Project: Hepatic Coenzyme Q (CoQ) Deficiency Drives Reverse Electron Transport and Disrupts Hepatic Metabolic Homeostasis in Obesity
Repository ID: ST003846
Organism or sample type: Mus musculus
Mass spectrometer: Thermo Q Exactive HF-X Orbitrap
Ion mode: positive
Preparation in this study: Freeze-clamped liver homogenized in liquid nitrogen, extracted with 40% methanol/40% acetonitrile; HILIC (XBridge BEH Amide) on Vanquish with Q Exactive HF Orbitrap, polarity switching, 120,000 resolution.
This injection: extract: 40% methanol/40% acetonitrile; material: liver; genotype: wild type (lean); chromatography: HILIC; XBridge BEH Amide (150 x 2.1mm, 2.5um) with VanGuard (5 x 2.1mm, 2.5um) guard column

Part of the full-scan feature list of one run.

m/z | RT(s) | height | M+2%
74.097 | 5 | 4.4e5 | -
680.480 | 66 | 1.5e6 | 11
663.454 | 66 | 8.3e5 | 10
721.507 | 66 | 5.0e5 | 13
634.541 | 68 | 1.8e6 | -
658.541 | 68 | 1.3e6 | -
338.342 | 68 | 9.2e5 | -
884.544 | 68 | 8.7e5 | 18
608.525 | 68 | 8.3e5 | -
682.541 | 68 | 7.6e5 | -
385.274 | 68 | 6.1e5 | -
684.557 | 68 | 6.1e5 | 12
632.525 | 68 | 4.8e5 | -
337.274 | 68 | 4.4e5 | -
639.496 | 68 | 4.0e5 | -
838.560 | 68 | 3.5e5 | -
339.289 | 68 | 3.4e5 | -
429.373 | 68 | 3.3e5 | -
836.544 | 68 | 3.2e5 | -
656.525 | 68 | 3.0e5 | -
663.496 | 68 | 2.9e5 | -
660.558 | 68 | 2.5e5 | -
393.286 | 69 | 2.4e6 | -
610.541 | 69 | 1.8e6 | 4
636.557 | 69 | 1.3e6 | -
376.259 | 69 | 7.2e5 | -
615.496 | 69 | 5.1e5 | -
269.226 | 69 | 4.0e5 | -
641.512 | 69 | 2.8e5 | -
237.106 | 70 | 3.1e6 | -
854.570 | 71 | 1.7e6 | 22
98.985 | 71 | 6.4e5 | -
251.121 | 71 | 4.6e5 | -
832.585 | 72 | 1.4e7 | -
830.570 | 72 | 6.3e6 | -
804.554 | 72 | 5.7e6 | -
828.552 | 72 | 1.4e6 | -
818.569 | 72 | 4.9e5 | -
788.523 | 72 | 3.1e5 | -
802.537 | 72 | 2.6e5 | -
860.617 | 72 | 2.6e5 | -
238.099 | 74 | 2.2e8 | 34
806.569 | 74 | 8.4e7 | 15
782.569 | 74 | 4.8e7 | -
780.554 | 74 | 1.2e7 | -
834.601 | 74 | 7.3e6 | 16
765.526 | 74 | 2.0e6 | -
220.089 | 74 | 1.7e6 | -
790.538 | 74 | 1.4e6 | -
778.538 | 74 | 9.1e5 | -
792.554 | 74 | 8.8e5 | -
820.585 | 74 | 7.5e5 | 16
754.538 | 74 | 7.5e5 | -
822.564 | 74 | 5.6e5 | -
796.586 | 74 | 4.4e5 | -
762.507 | 74 | 4.2e5 | -
794.570 | 74 | 3.9e5 | -
241.094 | 74 | 3.3e5 | -
794.606 | 74 | 2.7e5 | -
756.554 | 75 | 1.1e7 | -
730.538 | 75 | 1.1e6 | -
774.565 | 75 | 7.6e5 | -
770.570 | 75 | 6.5e5 | -
790.559 | 75 | 5.0e5 | -
341.048 | 75 | 4.2e5 | -
738.508 | 75 | 4.0e5 | -
772.550 | 75 | 3.3e5 | -
798.564 | 75 | 3.0e5 | -
800.580 | 75 | 2.5e5 | -
758.570 | 76 | 9.0e7 | 23
224.084 | 76 | 3.2e7 | 33
784.586 | 76 | 1.7e7 | -
207.057 | 76 | 8.7e6 | 29
125.015 | 76 | 6.8e6 | 33
732.554 | 76 | 3.4e6 | -
179.062 | 76 | 3.1e6 | 34
772.586 | 76 | 8.3e5 | -
744.555 | 76 | 8.3e5 | -
222.086 | 76 | 4.6e5 | -
189.047 | 76 | 3.1e5 | -
786.601 | 77 | 1.5e7 | 12
810.601 | 77 | 8.6e6 | 19
764.523 | 77 | 4.5e6 | -
734.571 | 77 | 1.5e6 | 9
740.523 | 77 | 1.3e6 | -
766.539 | 77 | 1.0e6 | -
716.523 | 77 | 8.1e5 | -
238.034 | 77 | 5.6e5 | 29
742.540 | 77 | 5.2e5 | -
746.571 | 77 | 4.8e5 | -
252.079 | 77 | 4.2e5 | -
163.031 | 77 | 4.1e5 | -
152.026 | 77 | 2.6e5 | -
428.373 | 78 | 1.4e6 | -
184.073 | 78 | 8.3e5 | -
221.111 | 80 | 1.5e8 | 5
180.978 | 80 | 1.4e6 | -
703.575 | 80 | 1.3e6 | -
254.094 | 80 | 1.1e6 | 33
222.108 | 80 | 9.3e5 | -
